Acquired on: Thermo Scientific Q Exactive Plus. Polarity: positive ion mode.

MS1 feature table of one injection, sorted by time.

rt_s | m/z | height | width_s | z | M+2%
48 | 178.0708 | 1.5e6 | 6 | - | -
48 | 203.0522 | 1.4e6 | 3 | - | -
48 | 259.1399 | 1.2e6 | 3 | - | -
48 | 179.1103 | 9.8e5 | 7 | - | -
48 | 122.5367 | 9.0e5 | 2 | - | -
48 | 304.0428 | 8.5e5 | 4 | - | -
48 | 432.1705 | 7.1e5 | 3 | - | -
48 | 543.1311 | 6.8e5 | 3 | - | -
48 | 301.1504 | 4.5e5 | 4 | - | -
48 | 87.0440 | 3.2e6 | 5 | - | -
48 | 139.0581 | 2.7e6 | 4 | - | -
48 | 263.0872 | 2.6e6 | 4 | - | -
48 | 476.1603 | 1.4e6 | 3 | - | -
48 | 434.2241 | 1.2e6 | 3 | - | -
48 | 175.5947 | 1.2e6 | 3 | - | -
48 | 145.0494 | 1.1e6 | 9 | - | -
48 | 360.1496 | 1.1e6 | 3 | - | -
48 | 202.0708 | 1.0e6 | 4 | - | -
48 | 422.1054 | 9.3e5 | 3 | - | -
48 | 127.0392 | 8.5e5 | 246 | - | -
48 | 192.0864 | 6.8e5 | 8 | - | -
48 | 157.0607 | 5.9e5 | 6 | - | -
49 | 337.1600 | 3.0e6 | 3 | - | -
49 | 287.1234 | 2.7e6 | 3 | - | -
49 | 255.1449 | 2.0e6 | 3 | - | -
49 | 384.1498 | 1.3e6 | 4 | - | -
49 | 97.0283 | 1.0e6 | 6 | - | -
49 | 208.6105 | 9.1e5 | 3 | - | -
50 | 144.0654 | 2.9e6 | 4 | - | -
50 | 259.0922 | 2.7e6 | 2 | - | -
50 | 100.0756 | 2.4e6 | 8 | - | -
50 | 168.0654 | 1.8e6 | 4 | - | -
50 | 272.1604 | 1.3e6 | 3 | - | -
50 | 126.0547 | 1.3e6 | 4 | - | -
50 | 199.6051 | 9.6e5 | 4 | - | -
50 | 258.1446 | 8.9e5 | 4 | - | -
50 | 365.1553 | 8.6e5 | 3 | - | -
50 | 82.0652 | 7.3e5 | 5 | - | -
50 | 94.0651 | 6.5e5 | 9 | - | -
50 | 140.0704 | 6.3e5 | 7 | - | -
50 | 206.0657 | 5.5e5 | 5 | - | -
50 | 206.1022 | 3.7e6 | 3 | - | -
50 | 233.1495 | 3.5e6 | 3 | - | -
50 | 171.1492 | 3.4e6 | 4 | - | -
50 | 132.1129 | 3.3e6 | 3 | - | -
50 | 226.1186 | 3.0e6 | 4 | - | -
50 | 212.1028 | 3.0e6 | 3 | - | -
50 | 158.0811 | 2.9e6 | 3 | - | -
50 | 205.1181 | 2.8e6 | 5 | - | -
50 | 190.1073 | 2.7e6 | 3 | - | -
50 | 188.1154 | 2.6e6 | 5 | - | -
50 | 81.0449 | 2.6e6 | 3 | - | -
50 | 216.2070 | 2.5e6 | 2 | - | -
50 | 260.1240 | 2.5e6 | 3 | - | -
50 | 263.1235 | 2.5e6 | 3 | - | -
50 | 161.1300 | 2.5e6 | 3 | - | -
50 | 375.2234 | 2.4e6 | 4 | - | -
50 | 351.1757 | 2.2e6 | 3 | - | -
50 | 232.1291 | 2.2e6 | 2 | - | -
50 | 274.0919 | 2.2e6 | 6 | - | -
50 | 193.0969 | 2.2e6 | 2 | - | -
50 | 102.0913 | 2.0e6 | 3 | - | -
50 | 292.1023 | 1.9e6 | 4 | - | -
50 | 258.1083 | 1.7e6 | 3 | - | -
50 | 213.0868 | 1.7e6 | 2 | - | -
50 | 216.0979 | 1.7e6 | 4 | - | -
50 | 142.0861 | 1.7e6 | 4 | - | -
50 | 307.1496 | 1.7e6 | 3 | - | -
50 | 263.1599 | 1.7e6 | 3 | - | -
50 | 278.1240 | 1.6e6 | 4 | - | -
50 | 260.1967 | 1.6e6 | 3 | - | -
50 | 291.1547 | 1.6e6 | 3 | - | -
50 | 254.1245 | 1.6e6 | 4 | - | -
50 | 85.0842 | 1.5e6 | 3 | - | -
50 | 130.0911 | 1.4e6 | 2 | - | -
50 | 305.1449 | 1.4e6 | 4 | - | -
50 | 339.1760 | 1.4e6 | 3 | - | -
50 | 269.1606 | 1.3e6 | 2 | - | -
50 | 157.0972 | 1.3e6 | 4 | - | -
50 | 302.1344 | 1.3e6 | 3 | - | -
50 | 282.1185 | 1.3e6 | 3 | - | -
50 | 290.1344 | 1.3e6 | 4 | - | -
50 | 228.0978 | 1.1e6 | 6 | - | -
50 | 194.0481 | 1.1e6 | 3 | - | -
50 | 266.1497 | 1.1e6 | 2 | - | -
50 | 272.1239 | 1.1e6 | 3 | - | -
50 | 318.1294 | 9.8e5 | 3 | - | -
50 | 96.0443 | 9.8e5 | 3 | - | -
50 | 125.0708 | 9.3e5 | 3 | - | -
50 | 266.1234 | 9.1e5 | 5 | - | -
50 | 148.0472 | 9.0e5 | 5 | - | -
50 | 99.0439 | 8.3e5 | 4 | - | -
50 | 248.1128 | 7.9e5 | 3 | - | -
50 | 188.1280 | 7.7e5 | 4 | - | -
50 | 234.0972 | 7.6e5 | 5 | - | -
50 | 224.1280 | 7.6e5 | 3 | - | -
50 | 202.1070 | 7.4e5 | 4 | - | -
50 | 112.0756 | 6.8e5 | 4 | - | -
50 | 264.1077 | 6.8e5 | 4 | - | -
50 | 220.1180 | 6.4e5 | 7 | - | -
